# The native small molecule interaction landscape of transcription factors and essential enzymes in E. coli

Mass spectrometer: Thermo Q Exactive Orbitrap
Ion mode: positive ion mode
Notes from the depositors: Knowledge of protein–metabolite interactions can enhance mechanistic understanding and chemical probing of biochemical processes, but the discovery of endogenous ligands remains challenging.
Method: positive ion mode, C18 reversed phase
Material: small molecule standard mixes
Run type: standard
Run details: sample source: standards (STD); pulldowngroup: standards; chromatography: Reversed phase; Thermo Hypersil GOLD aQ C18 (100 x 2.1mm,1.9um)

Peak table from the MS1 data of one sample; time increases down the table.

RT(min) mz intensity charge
3.94 255.160 2.7e5 1
3.96 246.243 2.9e5 1
3.99 223.133 2.7e5 1
4.01 225.149 3.1e5 1
4.05 198.185 3.8e5 -
4.07 252.102 9.7e5 1
4.07 223.064 2.9e5 -
4.08 418.223 5.2e7 1
4.08 306.171 1.9e7 1
4.08 490.153 1.7e7 1
4.08 362.222 8.9e6 1
4.08 925.379 2.3e6 1
4.08 463.193 2.3e6 2
4.08 254.585 1.6e6 2
4.08 526.130 1.6e6 1
4.08 536.158 1.5e6 1
4.08 190.065 1.4e6 1
4.08 488.157 1.1e6 1
4.08 192.080 9.9e5 1
4.08 406.095 7.9e5 1
4.08 531.156 7.6e5 1
4.08 390.123 6.1e5 1
4.08 521.171 6.0e5 1
4.08 192.068 5.6e5 1
4.08 245.580 5.3e5 2
4.08 455.206 5.2e5 -
4.08 568.167 5.0e5 1
4.08 442.241 4.5e5 1
4.08 390.228 4.3e5 1
4.08 179.085 4.3e5 -
4.08 636.083 4.2e5 1
4.08 523.339 4.0e5 -
4.08 191.073 3.9e5 -
4.08 478.202 3.8e5 -
4.08 278.165 3.0e5 -
4.08 267.123 2.7e5 -
4.08 165.069 2.6e5 -
4.10 436.234 1.6e8 1
4.10 408.228 7.7e7 1
4.10 207.091 3.9e7 1
4.10 458.216 3.5e7 1
4.10 291.149 1.6e7 1
4.10 352.176 1.0e7 1
4.10 235.097 8.8e6 1
4.10 481.291 3.8e6 1
4.10 180.080 2.5e6 1
4.10 893.442 1.8e6 1
4.10 178.077 1.6e6 1
4.10 494.287 1.6e6 1
4.10 206.083 1.3e6 -
4.10 509.323 1.0e6 1
4.10 563.182 7.8e5 1
4.10 205.075 5.1e5 -
4.10 871.460 5.0e5 1
4.10 467.276 4.3e5 1
4.10 537.354 4.3e5 1
4.10 494.149 3.4e5 -
4.10 577.161 3.4e5 -
4.10 194.096 3.1e5 -
4.10 474.189 2.9e5 -
4.10 208.089 2.7e5 -
4.11 939.466 7.0e5 1
4.13 414.300 4.7e7 1
4.13 432.310 1.2e7 1
4.13 472.303 3.5e6 1
4.13 468.219 2.2e6 1
4.13 486.229 1.2e6 1
4.13 899.635 1.2e6 1
4.13 339.268 1.2e6 1
4.13 450.321 7.8e5 1
4.13 522.251 6.9e5 1
4.13 550.246 4.8e5 1
4.13 335.182 4.4e5 1
4.13 321.257 4.1e5 1
4.13 504.240 3.8e5 1
4.13 577.269 3.7e5 1
4.13 536.266 2.9e5 1
4.13 488.267 2.8e5 -
4.13 224.128 2.8e5 -
4.13 267.195 2.6e5 1
4.15 311.185 1.2e7 1
4.15 333.167 3.8e6 1
4.15 209.117 2.0e6 1
4.15 255.122 1.3e6 1
4.15 237.112 1.2e6 1
4.15 293.174 9.2e5 1
4.15 383.115 4.7e5 1
4.15 397.130 4.7e5 1
4.15 181.122 4.1e5 -
4.15 191.106 4.0e5 1
4.15 251.127 3.3e5 1
4.16 285.075 3.4e5 1
4.18 277.180 1.6e6 1
4.18 203.107 1.0e6 1
4.18 161.096 8.4e5 1
4.18 165.055 8.4e5 -
4.18 317.172 7.9e5 1
4.18 221.117 4.5e5 1
4.18 381.136 4.3e5 1
4.18 299.162 4.0e5 1
